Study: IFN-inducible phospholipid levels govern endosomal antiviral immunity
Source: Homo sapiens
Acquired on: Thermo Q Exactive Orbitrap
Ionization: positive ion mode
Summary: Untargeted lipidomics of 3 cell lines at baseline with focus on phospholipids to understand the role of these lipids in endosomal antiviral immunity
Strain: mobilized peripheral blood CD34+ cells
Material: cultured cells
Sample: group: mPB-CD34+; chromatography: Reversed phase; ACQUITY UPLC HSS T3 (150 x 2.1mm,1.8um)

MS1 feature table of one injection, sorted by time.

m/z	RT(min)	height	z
184.977	13.52	2.1e4	-
222.879	13.52	2.1e4	-
183.965	13.52	1.8e4	-
382.949	13.52	1.7e4	-
191.175	13.52	1.7e4	-
286.931	13.52	1.7e4	-
346.885	13.52	1.6e4	-
209.081	13.52	1.6e4	-
210.205	13.52	1.5e4	-
257.933	13.52	1.4e4	-
302.905	13.52	1.3e4	-
385.347	13.52	1.2e4	-
289.891	13.52	1.0e4	-
242.962	13.52	9.6e3	-
204.913	13.53	7.9e4	-
284.870	13.53	7.2e4	-
306.852	13.53	6.8e4	-
144.928	13.53	5.4e4	-
246.924	13.53	4.5e4	-
333.347	13.53	2.7e4	-
328.927	13.53	2.4e4	-
231.251	13.53	2.3e4	-
399.249	13.53	1.7e4	-
220.887	13.53	1.7e4	-
141.185	13.53	8.2e3	-
155.149	13.55	2.7e4	-
264.846	13.55	2.4e4	-
319.895	13.55	1.9e4	-
292.876	13.55	1.7e4	-
127.128	13.55	1.7e4	-
790.559	13.55	1.6e4	-
388.854	13.55	1.3e4	-
404.819	13.55	1.1e4	-
422.885	13.55	9.9e3	-
142.145	13.55	8.8e3	-
188.212	13.55	7.5e3	-
270.885	13.56	4.3e4	-
310.877	13.56	3.2e4	-
376.849	13.56	2.2e4	-
160.902	13.56	1.1e4	-
235.140	13.56	1.0e4	-
346.844	13.56	9.7e3	-
220.202	13.56	8.1e3	-
316.921	13.58	4.0e4	-
136.112	13.58	2.0e4	-
292.960	13.58	1.8e4	-
235.201	13.58	1.7e4	-
352.888	13.58	1.6e4	-
224.212	13.58	1.4e4	-
132.156	13.58	1.4e4	-
398.924	13.58	1.3e4	-
210.135	13.58	1.3e4	-
326.820	13.58	1.0e4	-
245.234	13.58	9.0e3	-
341.305	13.58	9.0e3	-
324.171	13.58	7.7e3	-
416.841	13.58	7.1e3	-
593.942	13.59	6.5e4	-
168.946	13.59	5.2e4	-
154.120	13.59	4.3e4	-
533.884	13.59	3.2e4	-
184.181	13.59	2.2e4	-
402.882	13.59	1.3e4	-
304.838	13.59	1.2e4	-
198.160	13.59	1.1e4	-
296.918	13.59	1.0e4	-
136.087	13.59	8.5e3	-
526.314	13.59	7.7e3	-
266.892	13.59	6.9e3	-
330.900	13.59	6.2e3	-
202.159	13.59	5.7e3	-
184.889	13.61	5.0e4	-
340.882	13.61	4.7e4	-
252.228	13.61	3.9e4	-
266.244	13.61	2.5e4	-
202.228	13.61	1.8e4	-
318.900	13.61	1.7e4	-
380.874	13.61	1.5e4	-
250.892	13.61	1.5e4	-
421.271	13.61	1.4e4	-
132.097	13.61	1.4e4	-
231.218	13.61	1.1e4	-
176.118	13.61	9.6e3	-
160.144	13.61	9.5e3	-
166.086	13.61	7.2e3	-
230.854	13.61	7.1e3	-
160.112	13.61	6.0e3	-
274.910	13.62	9.0e4	-
224.882	13.62	2.4e4	-
218.186	13.62	2.3e4	-
250.949	13.62	2.2e4	-
162.907	13.62	2.0e4	-
290.884	13.62	1.3e4	-
290.853	13.62	1.3e4	-
234.218	13.62	1.2e4	-
424.864	13.62	1.1e4	-
356.913	13.62	9.6e3	-
356.856	13.62	7.4e3	-
330.846	13.62	7.4e3	-
160.181	13.62	6.3e3	-
199.144	13.62	5.8e3	-
213.208	13.64	6.5e4	1
129.139	13.64	5.4e4	-
216.207	13.64	9.5e3	-
156.006	13.64	6.9e3	-
262.098	13.64	6.2e3	-
218.223	13.65	3.2e4	-
230.917	13.65	1.4e4	-
156.948	13.65	1.2e4	-
178.986	13.65	1.1e4	-
332.952	13.65	9.9e3	-
294.160	13.65	9.3e3	-
340.081	13.65	8.7e3	-
164.971	13.65	8.7e3	-
147.162	13.65	8.3e3	-
446.846	13.65	8.1e3	-
273.167	13.65	7.9e3	-
171.095	13.65	7.7e3	-
267.149	13.65	7.2e3	-
193.002	13.65	6.1e3	-
186.953	13.65	5.4e3	-
162.160	13.67	1.5e4	-
248.082	13.67	1.5e4	-
222.936	13.67	8.4e3	-
221.071	13.67	7.5e3	-
196.941	13.67	7.1e3	-
208.935	13.67	6.5e3	-
177.045	13.67	5.9e3	-
234.066	13.67	5.5e3	-
144.982	13.68	4.6e4	-
184.073	13.68	4.1e4	-
242.908	13.68	2.3e4	-
200.954	13.68	1.7e4	-
189.045	13.68	1.5e4	-
284.880	13.68	1.3e4	-
164.013	13.68	1.1e4	-
204.207	13.68	8.4e3	-
271.890	13.68	8.0e3	-
250.080	13.68	6.9e3	-
276.908	13.68	6.7e3	-
232.912	13.68	6.4e3	-
206.055	13.68	6.4e3	-
439.213	13.68	5.7e3	-
191.061	13.70	3.5e4	-
205.065	13.70	2.3e4	-
204.045	13.70	1.2e4	-
230.175	13.70	7.3e3	-
359.240	13.70	6.7e3	-
308.176	13.70	6.4e3	-
205.076	13.71	2.3e4	-
146.980	13.71	2.1e4	-
193.059	13.71	1.6e4	-
156.990	13.71	1.2e4	-
348.071	13.71	1.1e4	-
265.123	13.71	1.0e4	-
306.861	13.71	8.2e3	-
280.163	13.71	8.1e3	-
304.882	13.71	6.3e3	-
320.913	13.71	5.8e3	-
186.912	13.73	9.6e4	-
226.905	13.73	5.4e4	-
266.897	13.73	2.7e4	-
220.926	13.73	2.2e4	-
264.889	13.73	9.0e3	-
308.908	13.73	7.4e3	-
428.037	13.74	4.8e4	1
322.993	13.74	3.6e4	-
204.923	13.74	3.2e4	-
508.004	13.74	2.9e4	-
288.949	13.74	1.4e4	-
332.869	13.74	1.4e4	-
264.855	13.74	1.4e4	-
362.985	13.74	1.3e4	-
202.886	13.74	1.2e4	-
246.933	13.74	1.1e4	-
326.830	13.74	9.9e3	-
450.019	13.74	9.3e3	-
244.871	13.74	8.3e3	-
191.043	13.74	7.8e3	-
369.867	13.74	7.7e3	-
384.967	13.74	7.6e3	-
406.949	13.74	7.2e3	-
350.919	13.74	6.8e3	-
242.121	13.74	6.4e3	-
405.009	13.74	6.4e3	-
137.046	13.74	5.4e3	-
284.889	13.76	6.4e4	-
266.967	13.76	4.5e4	-
207.074	13.76	1.0e4	-
341.004	13.76	9.9e3	-
242.879	13.76	9.7e3	-
444.032	13.76	9.0e3	-
251.155	13.76	9.0e3	-
266.878	13.76	7.6e3	-
234.085	13.76	7.6e3	-
220.070	13.76	7.0e3	-
282.871	13.76	6.1e3	-
292.181	13.76	5.4e3	-
268.915	13.77	2.3e4	-
356.076	13.77	2.3e4	-
232.087	13.77	1.6e4	-
328.853	13.77	1.3e4	-
278.166	13.77	1.1e4	-
529.985	13.77	8.4e3	-
310.931	13.77	8.2e3	-
322.845	13.77	7.8e3	-
249.908	13.77	7.4e3	-
366.838	13.77	7.0e3	-
362.867	13.77	6.5e3	-
203.061	13.77	6.4e3	-
322.874	13.79	1.1e4	-
237.139	13.79	1.0e4	-
349.180	13.79	6.5e3	-
304.848	13.79	5.8e3	-
306.871	13.80	3.2e4	-
404.849	13.80	2.0e4	-
300.892	13.80	1.5e4	-
300.863	13.80	1.2e4	-
286.837	13.80	1.2e4	-
460.843	13.80	9.7e3	-
220.897	13.80	8.1e3	-
426.830	13.80	8.1e3	-
288.860	13.80	6.1e3	-
366.892	13.80	5.4e3	-
398.840	13.82	1.1e4	-
126.092	13.82	9.2e3	-
239.225	13.83	3.5e4	-
349.054	13.83	7.6e3	-
264.150	13.83	7.5e3	-
349.215	13.83	7.1e3	-
171.186	13.83	5.7e3	-
238.212	13.85	2.2e4	-
213.191	13.85	1.6e4	-
384.814	13.85	8.2e3	-
338.342	13.85	7.3e3	-
344.856	13.85	6.7e3	-
262.907	13.86	8.3e4	-
225.209	13.86	6.9e4	1
211.194	13.86	5.0e4	-
382.866	13.86	3.6e4	-
244.897	13.86	1.9e4	-
241.222	13.86	1.3e4	-
502.825	13.86	1.1e4	-
613.159	13.86	7.8e3	-
272.222	13.86	5.9e3	-
424.363	13.88	1.5e4	-
362.832	13.88	8.1e3	-
240.925	13.88	9.7e3	-
346.881	13.94	7.4e3	-
347.885	13.95	6.9e3	-
246.922	13.99	5.8e3	-
257.211	14.06	6.0e3	-
258.207	14.10	6.1e3	-
192.175	14.15	6.4e3	-
132.134	14.15	1.0e4	-
141.091	14.17	6.4e3	-
142.948	14.18	8.3e4	-
125.116	14.20	5.8e3	-
142.948	14.26	8.5e4	-
222.889	14.27	6.6e3	-
139.131	14.27	6.1e3	-
126.092	14.33	6.6e3	-
142.948	14.35	8.4e4	-
132.134	14.40	7.2e3	-
126.091	14.55	7.0e3	-
132.133	14.70	1.1e4	-
132.134	14.77	9.6e3	-
188.128	14.82	6.0e3	-
